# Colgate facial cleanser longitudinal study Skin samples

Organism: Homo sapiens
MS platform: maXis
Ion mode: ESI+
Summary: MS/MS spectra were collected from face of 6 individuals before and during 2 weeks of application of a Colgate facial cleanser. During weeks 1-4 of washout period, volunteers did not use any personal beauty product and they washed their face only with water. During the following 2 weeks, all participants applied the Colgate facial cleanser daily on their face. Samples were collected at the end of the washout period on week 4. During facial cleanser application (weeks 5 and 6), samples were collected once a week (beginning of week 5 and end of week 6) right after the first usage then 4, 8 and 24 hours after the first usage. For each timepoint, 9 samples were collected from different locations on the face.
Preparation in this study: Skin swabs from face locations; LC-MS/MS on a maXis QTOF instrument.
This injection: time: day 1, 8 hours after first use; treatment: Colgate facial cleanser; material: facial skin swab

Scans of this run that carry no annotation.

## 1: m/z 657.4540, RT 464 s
147.120[1]  217.076[1]  225.085[1]  269.192[1]
309.277[2]  311.279[1]  329.161[1]  331.237[1]
351.220[1]  367.220[1]  375.199[2]  383.301[1]
393.336[1]  436.335[1]  447.217[1]  453.346[1]
482.262[1]  619.420[1]  640.492[1]  655.402[1]
655.458[2]  657.453[100]

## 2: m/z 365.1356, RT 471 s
101.060[10]  125.059[6]  133.098[3]  138.096[2]
209.080[7]  235.091[3]  235.124[5]  244.102[2]
263.136[2]  311.269[2]  329.317[5]  331.290[2]
343.187[4]  347.188[4]  349.139[3]  363.173[8]
363.214[10]  363.245[4]  363.266[5]  363.312[1]
365.138[100]

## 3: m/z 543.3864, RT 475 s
95.087[4]  150.136[4]  181.125[4]  183.067[5]
195.097[3]  216.199[3]  217.193[4]  278.275[5]
293.189[5]  294.183[5]  323.096[3]  325.270[4]
329.160[4]  427.318[5]  429.261[5]  486.385[4]
540.531[11]  541.203[3]  541.307[4]  541.342[7]
541.541[4]  543.384[100]

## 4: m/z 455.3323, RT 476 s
81.071[3]  117.093[5]  151.098[4]  160.059[3]
185.141[7]  199.149[3]  211.110[4]  211.204[3]
215.173[4]  226.254[4]  297.215[3]  300.230[4]
301.210[4]  347.280[3]  367.280[4]  369.253[3]
395.330[5]  395.376[3]  453.181[3]  453.298[9]
453.334[9]  455.337[100]

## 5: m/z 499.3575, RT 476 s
127.151[10]  179.067[6]  203.177[7]  209.185[6]
243.221[9]  255.245[11]  273.128[8]  273.176[11]
331.228[7]  356.273[7]  381.273[29]  382.278[9]
419.371[17]  423.286[8]  439.317[10]  443.358[6]
480.401[6]  480.450[9]  482.438[8]  497.269[13]
497.366[19]  499.362[100]

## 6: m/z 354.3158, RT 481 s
93.072[16]  101.038[38]  111.114[22]  161.097[25]
165.126[19]  172.088[16]  235.129[16]  267.121[15]
271.247[17]  274.260[17]  289.252[31]  289.285[15]
290.261[16]  307.262[14]  308.267[40]  309.263[15]
331.304[64]  332.296[29]  335.338[27]  347.036[17]
352.220[16]  354.319[100]

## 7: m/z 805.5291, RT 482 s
115.071[2]  161.092[2]  184.978[2]  287.198[2]
294.134[4]  335.218[2]  337.107[2]  365.135[3]
411.207[2]  481.228[2]  496.242[2]  507.290[2]
549.507[2]  621.386[2]  637.406[2]  663.457[2]
703.490[2]  747.531[11]  748.518[4]  802.576[2]
803.529[4]  805.529[100]

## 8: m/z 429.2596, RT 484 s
101.072[8]  133.088[19]  134.089[11]  165.098[9]
169.089[9]  171.097[7]  203.123[6]  216.186[9]
265.034[8]  267.169[15]  287.196[6]  311.160[6]
311.290[28]  312.295[8]  341.146[7]  352.303[6]
354.210[10]  368.324[8]  427.248[8]  427.288[11]
427.386[12]  429.258[100]

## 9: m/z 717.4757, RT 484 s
243.086[2]  251.183[1]  274.214[1]  279.112[1]
292.180[1]  293.162[1]  298.272[1]  303.162[1]
311.290[3]  312.292[1]  365.127[2]  376.196[1]
381.183[1]  393.201[1]  433.200[1]  451.215[2]
617.427[2]  659.466[12]  660.468[3]  697.458[1]
715.485[2]  717.476[100]

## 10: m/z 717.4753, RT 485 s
125.097[6]  133.086[7]  209.082[6]  210.076[5]
234.082[5]  241.156[7]  281.221[6]  289.173[5]
302.206[5]  375.219[5]  388.209[7]  401.220[5]
412.370[5]  451.220[7]  493.415[6]  508.355[5]
546.400[6]  659.467[17]  660.475[5]  715.472[12]
715.528[8]  717.477[100]

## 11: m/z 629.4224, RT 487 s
117.088[9]  152.070[11]  155.106[10]  163.157[8]
180.144[8]  189.049[8]  189.160[10]  193.045[8]
243.168[8]  254.109[9]  293.218[9]  299.282[8]
302.208[11]  328.192[10]  333.290[8]  369.275[11]
491.352[11]  512.366[11]  571.417[16]  627.389[12]
627.482[9]  629.422[100]

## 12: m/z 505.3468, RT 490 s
107.084[61]  179.146[63]  188.095[50]  193.046[66]
204.131[62]  211.199[79]  221.161[64]  224.205[54]
229.207[51]  247.080[47]  247.248[63]  252.229[61]
255.224[88]  261.122[76]  264.182[57]  268.231[72]
275.124[66]  288.041[80]  298.283[48]  502.400[100]
503.288[71]  503.418[50]

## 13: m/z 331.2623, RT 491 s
92.061[25]  93.071[22]  98.105[22]  101.061[28]
133.064[18]  161.099[27]  169.105[16]  172.144[15]
175.152[20]  187.140[16]  190.123[18]  193.121[22]
217.194[17]  219.135[17]  262.186[34]  285.232[25]
289.177[21]  292.234[15]  296.242[16]  313.241[18]
329.153[38]  331.260[100]

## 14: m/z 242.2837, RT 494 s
123.079[10]  184.106[11]  197.125[6]  201.062[10]
209.194[12]  211.008[9]  213.071[7]  242.282[100]

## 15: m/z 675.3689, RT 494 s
117.090[11]  151.147[19]  157.121[23]  175.134[18]
233.173[18]  264.260[12]  275.131[13]  289.174[18]
309.221[11]  347.219[15]  349.272[16]  365.121[13]
409.282[13]  418.215[15]  534.987[12]  555.431[17]
601.438[12]  629.426[12]  673.395[21]  673.450[20]
673.491[41]  675.379[100]

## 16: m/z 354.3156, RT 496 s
93.065[32]  99.060[33]  99.082[26]  113.076[38]
161.127[43]  175.098[31]  195.168[20]  199.122[30]
199.168[31]  211.241[22]  231.208[45]  253.185[33]
273.258[24]  275.289[34]  295.185[21]  313.284[39]
327.289[25]  328.290[48]  331.305[100]  337.317[28]
352.311[24]  352.344[31]

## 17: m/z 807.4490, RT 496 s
123.087[6]  127.058[4]  174.158[4]  175.127[4]
236.140[4]  309.124[4]  310.287[4]  337.123[4]
367.175[4]  385.198[5]  390.311[5]  391.270[4]
443.287[4]  461.314[3]  602.465[4]  687.494[11]
727.573[4]  804.564[4]  804.622[4]  805.506[9]
805.543[10]  807.452[100]

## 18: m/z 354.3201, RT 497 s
101.060[18]  113.079[24]  125.093[21]  130.071[18]
167.140[18]  172.120[15]  200.009[17]  213.183[14]
235.135[26]  251.235[16]  252.173[21]  281.284[17]
291.271[29]  293.280[14]  313.293[20]  314.952[8]
323.292[6]  327.289[100]  331.302[36]  332.302[29]
337.204[26]  341.304[10]

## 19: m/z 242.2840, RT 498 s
205.084[7]  225.105[6]  226.182[10]  242.281[100]

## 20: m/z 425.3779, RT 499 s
127.115[24]  159.101[21]  163.147[24]  175.148[18]
177.166[28]  191.144[17]  191.183[35]  203.184[38]
215.175[16]  223.087[15]  229.213[36]  231.207[16]
239.238[20]  246.221[16]  251.146[19]  255.133[19]
340.310[22]  341.283[25]  343.290[19]  407.371[17]
423.407[18]  425.379[100]

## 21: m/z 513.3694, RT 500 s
81.028[8]  109.061[8]  115.112[55]  116.118[10]
117.090[21]  118.095[8]  173.154[100]  174.157[12]
175.130[24]  231.193[18]  233.164[11]  257.239[10]
282.280[15]  289.235[10]  291.216[9]  347.279[15]
369.256[9]  371.251[9]  429.285[12]  487.351[9]
497.382[8]  513.362[11]

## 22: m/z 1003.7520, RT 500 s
115.112[20]  117.088[19]  129.088[4]  159.140[8]
173.153[100]  174.157[27]  175.138[12]  192.167[5]
231.196[39]  233.177[11]  239.144[4]  249.204[12]
289.240[6]  307.241[4]  308.255[4]  347.280[14]
349.257[6]  405.322[9]  465.340[5]  606.321[4]
999.691[6]  1003.754[25]

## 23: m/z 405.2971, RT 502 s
109.101[7]  171.138[6]  197.074[5]  265.993[5]
270.133[6]  301.163[5]  317.174[4]  349.209[4]
403.338[4]  405.297[100]

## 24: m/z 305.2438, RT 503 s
145.087[9]  161.093[9]  193.089[13]  223.167[12]
225.158[12]  251.193[14]  265.115[7]  303.139[14]
303.179[20]  303.227[14]  305.242[100]

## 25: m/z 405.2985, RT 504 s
105.035[23]  127.113[22]  149.093[19]  153.087[13]
163.153[13]  205.188[22]  223.212[24]  277.121[9]
291.189[29]  333.103[9]  363.319[18]  385.348[18]
386.340[19]  403.191[32]  403.237[16]  403.326[31]
405.297[100]

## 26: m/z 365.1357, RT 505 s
169.110[4]  177.157[3]  205.195[4]  213.166[7]
266.289[5]  297.130[2]  305.245[3]  307.115[3]
319.293[3]  363.229[6]  363.395[2]  365.139[100]

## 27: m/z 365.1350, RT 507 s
98.981[3]  184.106[4]  231.202[1]  249.141[2]
255.227[2]  263.127[2]  267.160[6]  273.111[3]
286.068[3]  290.151[3]  319.294[2]  324.298[3]
345.091[2]  363.168[3]  363.252[3]  363.280[3]
365.133[100]

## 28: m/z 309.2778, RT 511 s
81.071[13]  83.086[16]  111.114[13]  121.099[14]
125.121[14]  137.092[14]  143.105[26]  162.137[18]
165.126[17]  167.146[26]  175.148[45]  197.152[14]
207.171[13]  209.080[14]  226.957[15]  245.225[43]
253.204[15]  259.113[14]  263.235[39]  290.304[17]
307.145[19]  309.280[100]

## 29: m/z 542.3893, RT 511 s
81.030[23]  115.073[10]  115.112[58]  116.114[10]
117.090[77]  173.152[100]  174.158[11]  175.132[32]
176.135[12]  185.134[12]  214.152[6]  231.193[36]
233.175[24]  251.185[9]  253.179[6]  289.239[14]
291.215[14]  313.198[9]  369.265[8]  429.290[8]
539.377[9]  540.538[8]

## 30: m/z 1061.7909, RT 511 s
103.077[5]  115.111[38]  117.095[13]  173.113[8]
173.152[100]  174.151[9]  189.151[8]  191.158[6]
231.197[73]  233.169[8]  249.203[27]  289.238[30]
290.236[8]  307.246[7]  348.279[14]  358.077[6]
365.284[7]  366.291[8]  423.336[10]  484.268[6]
539.409[6]  1058.715[8]

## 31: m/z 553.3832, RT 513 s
137.092[17]  173.151[24]  178.126[17]  179.059[15]
185.075[15]  193.085[18]  213.166[16]  233.083[17]
264.083[16]  280.261[42]  282.266[20]  311.300[27]
436.503[16]  533.419[27]  535.452[17]  536.492[16]
550.502[16]  550.623[36]  551.361[34]  551.461[20]
551.626[23]  553.385[100]

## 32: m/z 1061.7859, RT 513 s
115.112[54]  117.093[19]  173.150[93]  177.148[20]
217.179[15]  231.190[100]  233.174[25]  235.178[27]
241.121[19]  247.122[26]  247.194[24]  249.201[30]
250.205[17]  289.242[33]  307.247[20]  347.277[19]
366.276[25]  539.398[15]  581.411[22]  633.432[16]
903.498[16]  1058.754[15]

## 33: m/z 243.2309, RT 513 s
89.062[22]  97.063[9]  103.083[12]  109.102[14]
125.096[11]  131.106[9]  173.154[7]  187.171[9]
224.204[10]  243.233[100]

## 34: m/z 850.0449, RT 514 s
115.077[7]  117.095[7]  181.079[7]  181.117[7]
185.140[7]  203.112[9]  247.928[7]  253.222[17]
256.130[7]  273.180[9]  380.243[8]  414.946[7]
419.309[14]  450.328[13]  467.394[7]  564.344[7]
655.972[8]  808.006[100]  809.016[11]  810.012[10]
815.234[9]  850.049[28]

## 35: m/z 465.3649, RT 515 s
151.081[18]  155.137[21]  157.091[14]  171.117[27]
181.071[15]  190.181[15]  221.080[14]  230.220[15]
235.089[18]  241.185[14]  242.066[23]  265.139[19]
282.058[19]  285.265[18]  293.214[15]  295.312[17]
296.261[19]  353.227[21]  405.278[16]  447.401[22]
463.359[25]  465.370[100]

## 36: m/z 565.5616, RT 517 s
107.085[12]  123.042[9]  175.133[13]  207.139[11]
221.119[9]  251.129[9]  251.166[9]  266.151[10]
277.212[9]  281.296[15]  282.279[60]  283.280[15]
299.307[9]  309.327[11]  310.310[60]  311.315[22]
316.217[10]  327.338[29]  337.100[9]  563.377[16]
563.459[14]  565.565[100]

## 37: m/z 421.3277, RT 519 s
123.042[5]  137.098[8]  149.021[4]  173.139[5]
179.069[5]  180.989[3]  191.134[7]  219.212[4]
247.140[7]  321.165[6]  322.136[5]  331.166[7]
347.177[6]  363.165[5]  382.152[7]  405.268[5]
406.397[7]  419.236[5]  419.310[24]  421.325[100]

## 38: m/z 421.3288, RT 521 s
97.060[6]  107.085[14]  123.075[8]  123.118[7]
127.152[9]  163.068[11]  171.131[6]  173.135[8]
181.122[9]  193.152[7]  211.168[6]  237.160[8]
285.173[9]  293.138[9]  311.125[9]  351.316[7]
377.315[9]  401.354[8]  402.382[8]  419.277[25]
419.328[16]  421.331[100]

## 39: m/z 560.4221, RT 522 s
97.100[5]  115.077[7]  115.111[68]  116.113[9]
117.090[85]  173.153[100]  174.157[19]  175.132[98]
176.140[8]  183.150[5]  233.174[49]  234.180[17]
289.240[5]  291.215[29]  349.265[6]  369.242[5]
407.292[15]  425.307[4]  465.340[8]  483.343[7]
516.321[5]  557.373[5]

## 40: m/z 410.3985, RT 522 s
156.111[7]  158.073[6]  181.075[7]  237.157[8]
242.256[8]  253.133[7]  269.175[9]  297.127[6]
303.265[7]  351.142[7]  351.181[8]  353.158[8]
353.250[7]  370.356[6]  391.236[7]  392.384[6]
393.222[6]  393.364[9]  408.316[7]  408.375[17]
408.451[6]  410.405[100]

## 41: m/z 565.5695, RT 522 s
94.074[8]  101.099[7]  115.113[9]  172.148[7]
173.150[19]  175.136[11]  207.139[8]  263.234[8]
281.296[10]  282.279[80]  283.281[15]  285.293[7]
299.307[11]  309.325[18]  310.308[74]  311.318[16]
312.250[12]  327.340[15]  562.472[16]  563.321[10]
563.457[12]  565.563[100]

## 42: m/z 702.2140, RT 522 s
115.072[20]  192.999[16]  223.062[28]  233.192[23]
281.050[25]  283.050[21]  285.011[50]  286.011[21]
297.084[28]  299.058[54]  355.072[50]  356.074[38]
357.068[16]  359.021[42]  371.096[100]  372.105[30]
373.078[27]  429.086[15]  445.117[76]  446.119[20]
698.555[20]  699.490[16]

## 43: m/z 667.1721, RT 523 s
117.090[16]  121.095[12]  144.097[13]  207.029[24]
210.087[12]  221.085[18]  225.043[21]  262.248[14]
283.261[23]  285.007[14]  295.117[19]  339.327[18]
343.206[13]  355.070[23]  356.065[14]  359.027[47]
429.090[87]  430.085[44]  431.083[30]  664.539[13]
665.416[16]  665.532[100]

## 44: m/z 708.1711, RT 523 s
110.105[12]  117.089[18]  175.131[18]  201.170[14]
223.060[24]  248.208[13]  262.230[12]  265.144[18]
281.182[13]  305.026[12]  357.067[17]  359.060[14]
365.140[14]  435.084[12]  585.411[14]  615.397[15]
705.456[28]  705.528[14]  705.572[13]  706.339[20]
706.505[19]  708.163[100]

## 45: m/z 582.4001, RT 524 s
115.113[28]  123.037[34]  134.091[27]  176.120[25]
216.163[29]  223.094[23]  223.173[23]  231.197[23]
233.174[34]  255.231[24]  257.241[25]  280.305[25]
281.243[25]  283.264[48]  284.275[25]  296.288[54]
297.295[31]  579.428[28]  579.942[23]  580.432[25]
580.568[23]  582.401[100]

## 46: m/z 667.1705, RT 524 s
86.097[19]  116.071[17]  117.094[25]  175.131[19]
215.170[21]  239.102[18]  255.235[18]  263.255[29]
283.261[58]  285.120[18]  299.080[18]  311.293[30]
355.170[22]  359.031[31]  407.294[19]  429.090[50]
430.096[21]  431.077[28]  432.090[22]  646.647[23]
664.465[24]  665.524[100]

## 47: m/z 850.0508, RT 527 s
117.093[4]  175.986[4]  225.181[4]  227.927[11]
269.246[6]  287.998[5]  296.977[5]  299.932[8]
329.196[4]  344.939[4]  451.953[4]  457.298[5]
523.947[6]  563.960[5]  583.970[11]  675.986[11]
696.027[5]  807.997[100]  808.994[16]  847.628[4]
850.048[37]

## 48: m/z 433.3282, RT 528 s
98.982[11]  181.079[2]  181.197[2]  191.137[2]
194.996[1]  195.094[2]  197.007[1]  198.073[2]
228.998[1]  231.110[2]  267.168[2]  268.168[1]
294.178[1]  305.129[2]  319.143[2]  329.178[2]
378.233[2]  431.204[2]  431.271[2]  431.301[1]
431.365[2]  433.327[100]

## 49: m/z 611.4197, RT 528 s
115.112[8]  117.089[6]  173.152[8]  185.135[3]
192.169[2]  214.154[3]  243.177[3]  245.227[3]
262.250[4]  263.261[3]  423.368[3]  424.369[2]
427.316[3]  590.547[3]  591.554[5]  608.471[3]
608.530[4]  608.950[9]  609.440[4]  609.465[4]
609.918[3]  611.421[100]

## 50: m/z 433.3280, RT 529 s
98.983[17]  121.092[1]  167.103[2]  173.107[2]
181.082[2]  192.124[3]  198.996[2]  213.004[2]
220.124[2]  225.041[2]  229.002[2]  229.999[2]
231.016[2]  233.110[2]  304.377[1]  393.329[1]
413.370[3]  426.267[1]  430.377[1]  431.356[3]
431.420[1]  433.327[100]

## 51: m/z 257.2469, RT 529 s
89.057[2]  97.065[7]  128.083[6]  137.094[8]
145.115[7]  229.219[6]  257.245[100]

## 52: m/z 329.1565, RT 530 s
115.075[14]  137.052[10]  138.030[14]  197.085[12]
233.144[19]  276.276[12]  281.243[5]  283.146[7]
286.284[17]  310.233[5]  327.080[12]  327.144[19]
327.332[7]  329.161[100]

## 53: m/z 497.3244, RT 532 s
97.068[11]  98.990[10]  99.082[13]  111.081[9]
123.114[16]  135.110[8]  176.106[9]  177.169[15]
196.109[12]  227.171[9]  235.207[11]  243.094[8]
315.153[10]  339.100[9]  341.271[8]  461.332[10]
465.394[8]  475.390[9]  478.462[15]  479.297[8]
495.254[9]  497.318[100]

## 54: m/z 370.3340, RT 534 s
97.066[19]  127.075[15]  137.053[14]  137.137[21]
151.150[15]  163.144[13]  190.165[11]  207.213[9]
237.182[14]  245.229[16]  253.214[11]  259.240[12]
309.200[15]  323.092[10]  335.234[10]  341.344[9]
350.229[9]  351.282[12]  353.181[9]  355.082[14]
356.066[10]  368.423[100]

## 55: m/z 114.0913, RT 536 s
113.066[5]  114.057[11]  114.092[100]

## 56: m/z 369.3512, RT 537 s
97.068[49]  111.082[44]  135.117[30]  157.085[35]
161.130[37]  165.162[30]  170.110[34]  175.150[100]
187.148[32]  191.178[61]  229.188[66]  230.194[39]
239.152[30]  251.136[36]  271.270[32]  276.160[34]
287.277[63]  291.208[36]  309.272[60]  341.348[35]
349.178[42]  367.341[40]

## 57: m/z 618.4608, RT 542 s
101.099[8]  115.077[8]  115.112[66]  116.117[9]
117.092[100]  118.094[8]  173.121[4]  173.154[92]
174.159[11]  175.133[71]  176.136[7]  231.195[12]
233.176[63]  234.178[12]  291.218[24]  292.222[4]
349.259[13]  407.301[9]  465.334[4]

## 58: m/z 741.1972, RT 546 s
207.033[14]  225.042[17]  239.095[24]  267.003[13]
281.049[12]  283.034[12]  285.012[14]  299.062[100]
300.061[24]  301.058[31]  326.968[12]  341.019[17]
344.979[16]  355.070[27]  359.025[34]  360.029[14]
416.036[13]  429.087[36]  430.085[16]  503.108[58]
504.106[32]  505.110[16]

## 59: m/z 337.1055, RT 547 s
114.091[10]  115.075[14]  165.130[16]  173.095[16]
176.114[9]  179.103[14]  201.111[15]  219.168[9]
257.259[9]  277.225[3]  301.208[18]  319.163[18]
319.293[9]  321.316[9]  335.191[6]  337.101[100]

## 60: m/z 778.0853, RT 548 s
87.043[7]  115.070[11]  173.112[9]  175.132[13]
225.927[8]  241.195[9]  247.173[7]  281.247[8]
295.258[16]  309.282[8]  317.942[12]  337.945[7]
355.070[13]  371.098[10]  429.951[8]  449.965[10]
541.980[7]  693.990[100]  695.003[8]  736.038[19]
774.569[13]  778.089[23]
